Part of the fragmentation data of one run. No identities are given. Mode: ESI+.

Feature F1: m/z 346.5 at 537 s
163.2:28 177.3:31 209.3:31 219.3:30 227.3:35 233.4:43 237.3:33 261.4:60 269.4:30 269.4:40 279.4:57 287.4:27 293.5:100 297.4:37 346.6:27 346.6:84

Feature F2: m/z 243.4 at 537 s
71.1:10 81.2:11 91.1:15 95.1:90 97.2:10 99.1:32 105.2:19 107.2:25 133.2:17 147.3:48 151.3:13 165.3:25 175.3:14 193.3:77 211.3:100 225.4:17

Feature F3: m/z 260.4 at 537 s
91.1:8 95.1:53 99.1:16 105.2:9 107.2:11 133.2:12 135.2:6 147.3:18 151.3:7 165.3:11 173.1:4 179.3:7 193.3:44 201.3:3 207.3:7 211.3:100 225.4:25 260.5:7

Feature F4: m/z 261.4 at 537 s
95.1:17 105.2:12 123.2:6 131.2:13 135.2:5 137.2:13 145.2:17 146.9:5 157.3:12 159.2:14 173.3:14 201.3:9 201.3:33 201.3:21 212.3:31 219.3:20 220.4:13 229.3:8 261.4:100 261.4:30 261.5:13

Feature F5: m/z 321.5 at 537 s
159.2:5 173.3:4 187.3:4 201.3:6 215.3:4 217.3:100 218.3:5 243.3:4 243.4:6 261.4:7 261.4:6 289.4:53 289.4:7 290.4:4 303.5:6 321.5:24 321.5:14 321.6:5

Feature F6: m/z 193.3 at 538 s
79.1:12 81.2:12 91.1:26 95.1:100 105.2:37 106.1:4 108.1:12 111.2:12 119.2:30 129.1:10 133.2:14 133.2:32 147.3:39 151.3:17 165.3:14 173.5:11 175.3:16 193.2:7 193.3:56 193.4:13

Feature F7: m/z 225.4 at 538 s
81.2:16 85.0:11 91.1:13 93.2:15 95.1:100 97.2:11 105.2:16 107.2:11 109.2:15 117.1:3 118.1:9 119.2:11 133.2:18 140.1:3 141.1:4 144.1:3 147.3:19 151.3:13 162.2:4 165.3:15 165.3:12 193.3:29 225.4:14

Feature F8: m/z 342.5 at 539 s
83.1:10 105.2:34 151.2:14 163.2:19 165.3:15 177.2:3 187.3:18 205.3:15 215.3:19 233.3:20 247.4:27 257.4:12 261.4:11 271.3:5 275.4:47 293.4:100 294.4:16 325.5:28

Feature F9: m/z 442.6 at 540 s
273.4:28 287.4:41 315.4:43 333.5:51 347.5:61 351.5:36 361.5:38 365.5:54 375.5:69 375.6:28 379.6:32 393.5:100 393.6:27 407.6:71 407.6:35 425.6:73

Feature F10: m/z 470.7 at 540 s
343.5:44 361.5:44 375.5:47 389.5:40 393.5:46 403.6:81 421.6:100 435.6:86 453.6:61 470.7:22

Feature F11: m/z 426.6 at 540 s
271.4:34 299.4:39 313.5:30 317.5:50 331.5:64 335.5:28 345.5:32 349.5:47 359.5:64 363.5:34 377.5:37 377.5:100 391.6:86 395.6:30 409.6:31 409.6:83

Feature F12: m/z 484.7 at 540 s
329.5:36 357.5:41 357.5:27 371.5:28 375.5:41 389.5:55 403.5:40 407.6:49 417.6:61 417.6:51 431.6:31 435.6:100 435.6:50 436.6:28 449.6:75 449.7:55 467.7:57 467.7:25 468.7:28 484.6:31 484.7:17

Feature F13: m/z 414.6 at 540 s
245.4:31 259.4:32 287.4:47 301.4:34 305.4:29 305.4:46 319.5:72 333.5:38 337.5:41 337.5:39 347.5:72 365.5:57 365.5:100 379.6:79 397.5:43 397.6:62

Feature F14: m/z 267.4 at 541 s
93.2:26 95.1:27 95.2:30 105.2:26 119.2:25 123.2:28 133.2:27 175.2:30 189.3:37 193.3:30 207.3:47 207.3:100 217.3:37 235.4:74 249.4:30 267.4:78

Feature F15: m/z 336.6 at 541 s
69.1:40 100.2:100 137.2:45 186.3:35 203.3:32 217.3:36 217.3:38 231.4:35 245.3:22 245.4:43 259.4:51 273.3:21 277.4:39 287.4:38 305.4:48 319.5:47 336.6:85 336.6:99

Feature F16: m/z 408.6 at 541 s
271.4:21 285.4:16 299.4:22 313.5:23 317.5:23 331.5:28 341.5:17 345.5:16 358.6:22 359.5:41 373.5:27 377.5:15 377.5:30 390.7:100 391.6:50 391.7:15 408.6:19 408.6:18 408.7:32

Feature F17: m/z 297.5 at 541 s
95.2:20 107.2:18 109.2:85 121.2:19 123.2:17 159.3:18 177.3:25 205.3:26 205.3:100 219.3:17 219.4:20 237.4:76 247.4:22 265.4:38 279.4:22 297.5:58

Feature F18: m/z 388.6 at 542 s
149.2:100 221.3:44 231.3:46 263.4:49 271.4:59 281.4:74 291.4:61 299.4:58 309.4:52 313.4:60 313.5:63 323.5:57 331.5:76 341.5:92 341.5:53 359.5:87 373.5:67

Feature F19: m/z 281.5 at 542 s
95.1:32 119.2:38 133.2:39 147.2:30 147.3:30 161.3:66 173.5:35 189.2:19 189.3:61 203.3:38 207.3:29 207.3:38 221.3:47 249.4:54 249.4:56 281.4:100 281.5:31

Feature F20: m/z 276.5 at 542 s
93.2:4 107.2:9 111.2:75 121.2:19 131.2:13 143.2:4 149.2:79 161.2:3 177.3:15 181.3:17 185.2:3 195.3:100 217.3:4 227.4:79 259.4:5 276.5:5

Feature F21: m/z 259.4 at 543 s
67.1:6 79.1:8 93.2:10 107.2:19 111.2:99 115.2:4 121.2:32 131.2:19 149.2:100 167.3:6 177.3:19 181.3:15 195.3:72 199.3:4 227.4:17 259.4:7

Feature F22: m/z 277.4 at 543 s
111.2:53 112.2:37 149.2:41 150.2:57 157.3:37 189.3:27 189.3:26 196.3:100 199.3:28 203.3:30 217.3:56 217.3:58 228.4:83 245.4:34 277.4:72 277.5:29

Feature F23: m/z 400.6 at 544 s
231.3:31 245.4:43 263.4:36 273.4:50 277.4:29 291.4:59 301.4:30 305.4:60 309.4:28 319.4:39 323.5:58 333.5:58 351.5:100 351.5:30 365.5:50 383.6:56 400.7:36

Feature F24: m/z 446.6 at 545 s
259.4:34 277.4:27 287.4:31 291.4:37 305.4:39 319.4:38 337.5:51 347.5:27 351.5:41 365.5:45 369.5:40 379.5:40 379.6:41 397.5:100 397.6:29 411.6:43 446.7:19

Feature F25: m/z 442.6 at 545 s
289.4:33 317.5:53 335.4:34 335.5:42 345.5:42 349.5:33 349.5:45 363.5:46 367.5:42 367.5:46 377.5:34 377.5:77 395.5:65 395.6:100 409.6:71 427.6:45

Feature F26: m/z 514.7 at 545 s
357.5:41 371.5:43 375.5:48 389.5:45 389.5:69 407.6:48 417.6:72 421.6:47 421.6:55 435.6:49 435.6:75 449.6:58 449.6:100 449.7:29 450.6:44 463.7:37 467.6:93 467.7:96 468.7:54 481.6:42 481.7:82 482.7:33 482.7:40 499.7:27 499.7:25

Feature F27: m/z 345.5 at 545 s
69.1:8 167.3:27 184.3:28 202.3:26 212.4:43 215.4:15 227.3:14 233.4:31 261.4:34 262.4:85 269.4:13 279.4:15 287.4:16 293.5:14 296.5:100 297.4:16 297.5:15

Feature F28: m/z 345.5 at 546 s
81.2:16 109.2:15 167.3:19 184.3:23 193.3:16 202.3:30 212.4:36 233.4:15 261.4:27 262.4:100 285.4:18 293.5:20 296.5:85 297.4:27 327.5:29 345.5:45

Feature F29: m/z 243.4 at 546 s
55.1:7 57.1:35 81.2:39 91.1:24 93.2:37 95.2:46 113.2:25 119.2:27 123.2:23 147.3:48 161.3:81 165.3:58 171.3:23 179.3:42 189.3:31 193.3:43 243.4:100

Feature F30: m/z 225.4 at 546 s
57.1:47 81.2:29 85.0:20 91.1:23 93.2:24 95.1:40 95.2:73 105.2:27 109.2:100 114.1:7 117.1:9 118.1:19 119.2:33 121.2:37 137.2:41 144.1:5 144.1:7 147.3:31 161.3:24 162.1:6 162.2:7 165.3:25 165.3:35 193.3:62

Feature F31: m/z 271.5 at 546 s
69.1:19 95.2:29 107.2:22 109.2:75 115.2:16 119.2:25 121.2:19 121.2:17 123.2:9 133.2:21 149.3:100 151.2:17 189.4:31 193.3:16 217.4:23 235.4:19 253.4:22

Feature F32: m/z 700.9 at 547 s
85.1:8 103.1:48 113.1:100 114.1:4 131.2:6 163.2:8 173.5:8 243.3:36 244.3:4 261.3:5 293.4:6 359.4:5 391.5:11 423.5:7 701.1:4

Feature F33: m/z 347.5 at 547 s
69.1:20 109.2:23 173.5:26 217.3:18 227.3:22 241.4:18 255.4:19 257.4:19 262.4:23 263.4:25 267.4:22 287.4:33 297.5:36 315.5:33 347.5:41 347.5:100 347.6:52

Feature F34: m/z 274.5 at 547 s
81.2:34 95.2:64 111.2:18 119.2:19 121.2:27 123.2:26 129.2:24 143.2:38 161.3:100 163.3:23 165.3:27 175.3:27 189.3:18 207.3:55 225.4:53 274.5:30

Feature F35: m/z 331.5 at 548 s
81.2:30 83.2:20 109.2:25 155.2:25 163.3:33 173.5:19 181.3:20 201.3:40 247.4:21 257.4:67 265.4:22 271.4:27 279.4:24 331.5:29 331.5:27 331.6:100

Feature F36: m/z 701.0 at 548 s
85.1:13 95.1:8 103.1:50 109.2:7 113.1:100 114.1:7 123.2:6 131.2:7 135.2:6 146.8:8 151.2:6 163.2:11 167.2:8 171.2:9 173.3:7 173.5:9 243.3:36 261.3:7 268.8:6 339.5:7 359.4:6 391.5:7 423.5:7 597.8:6 616.9:8 633.8:7 647.9:6 701.1:9

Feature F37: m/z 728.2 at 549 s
173.5:2 674.1:1 692.1:5 693.1:3 694.0:1 710.1:18 711.2:9 728.2:100

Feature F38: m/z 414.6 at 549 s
259.4:28 287.4:44 291.4:24 301.4:27 305.4:24 305.4:37 319.5:57 333.5:29 337.5:27 337.5:35 347.5:54 351.5:24 365.5:37 365.5:100 379.6:59 397.6:49

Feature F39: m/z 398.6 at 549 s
243.3:40 261.4:42 289.4:58 289.4:45 303.4:58 303.5:51 307.4:38 307.5:58 321.5:59 331.5:50 349.5:100 349.5:75 363.5:39 363.5:55 381.5:76 381.6:61

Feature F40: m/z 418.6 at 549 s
173.5:44 201.3:54 231.3:43 249.4:51 259.4:50 277.4:54 291.4:65 309.4:65 319.4:54 323.5:58 337.5:61 341.5:84 351.5:73 369.5:100 383.6:60 418.6:63 418.7:34

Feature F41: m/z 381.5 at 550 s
215.3:55 229.3:53 243.3:54 243.4:56 261.4:53 271.4:56 289.4:51 289.4:54 303.5:61 307.5:54 333.5:70 349.5:59 349.5:63 363.5:54 365.5:100 381.5:63

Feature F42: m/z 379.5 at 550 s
178.3:69 179.3:48 180.3:100 241.4:31 245.4:26 259.4:31 287.4:43 301.4:37 319.5:38 329.5:41 331.5:28 345.5:39 347.5:43 363.5:40 379.5:27 379.6:72 379.7:34

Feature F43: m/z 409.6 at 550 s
257.4:49 271.4:54 299.4:59 315.5:53 317.5:70 331.5:74 359.5:71 361.5:59 361.5:60 375.6:86 377.5:78 391.6:51 393.5:69 393.6:88 409.6:85 409.6:100

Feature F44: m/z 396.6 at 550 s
241.4:36 245.4:38 259.4:45 273.4:41 287.4:31 287.4:59 301.4:61 305.4:46 319.5:63 329.5:58 333.5:36 333.5:37 347.5:93 361.5:64 365.5:49 379.6:100

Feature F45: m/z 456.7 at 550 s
287.4:34 301.4:38 329.5:48 347.5:52 357.5:32 361.5:53 375.5:47 379.5:29 379.6:45 389.5:60 407.5:49 407.6:100 421.6:75 421.6:30 439.6:29 439.6:62 439.7:27 456.7:22

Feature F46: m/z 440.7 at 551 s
285.4:34 313.5:44 331.4:41 331.5:46 345.5:53 359.5:38 363.5:55 363.5:34 373.5:68 377.5:35 391.5:84 391.6:98 405.6:100 409.6:36 423.6:65 423.6:93 440.7:29 440.8:70

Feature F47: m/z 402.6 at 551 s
113.2:45 233.3:46 255.4:43 265.4:44 275.4:71 293.4:52 293.4:63 303.4:48 307.5:69 321.4:41 321.5:59 325.5:66 335.5:85 353.5:86 353.5:100 367.5:58 402.7:21 402.7:56

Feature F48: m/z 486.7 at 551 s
299.4:37 345.5:40 359.5:51 377.5:50 387.5:39 391.6:52 405.6:54 409.6:34 409.6:34 419.6:86 437.6:53 437.6:100 438.6:37 451.6:32 451.6:69 451.7:22 452.6:32 469.7:40 470.7:23

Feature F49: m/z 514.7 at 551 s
131.2:100 355.5:22 359.5:22 373.5:22 387.5:37 405.6:30 415.6:23 419.6:37 433.6:35 437.6:29 447.6:45 447.6:42 448.6:26 461.7:19 465.6:31 465.6:63 465.7:34 466.6:34 479.7:37 479.7:40 480.7:21 480.7:13 497.7:24 497.7:15 498.7:17 514.8:15

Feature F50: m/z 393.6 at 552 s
273.4:22 283.4:27 301.4:28 309.5:24 315.5:29 327.5:25 343.5:29 345.5:80 359.5:31 361.5:24 361.5:39 377.5:30 377.6:39 393.5:55 393.6:43 393.6:100

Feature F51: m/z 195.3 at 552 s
55.1:33 69.1:5 72.0:7 79.1:28 81.2:25 89.1:20 91.1:38 93.2:35 107.2:58 110.1:9 114.1:11 121.2:44 125.2:59 125.2:49 131.2:96 135.2:8 135.2:28 149.2:53 153.2:42 155.1:5 167.3:100 195.3:81 195.3:20

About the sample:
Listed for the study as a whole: Synechococcus, environmental samples
Instrument: Orbitrap ID-X
Method: Orbitrap ID-X, positive mode, MS2
Extract: PPL solid-phase extraction
Data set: DOM Interlab-LCMS 2021 - lab13
Repository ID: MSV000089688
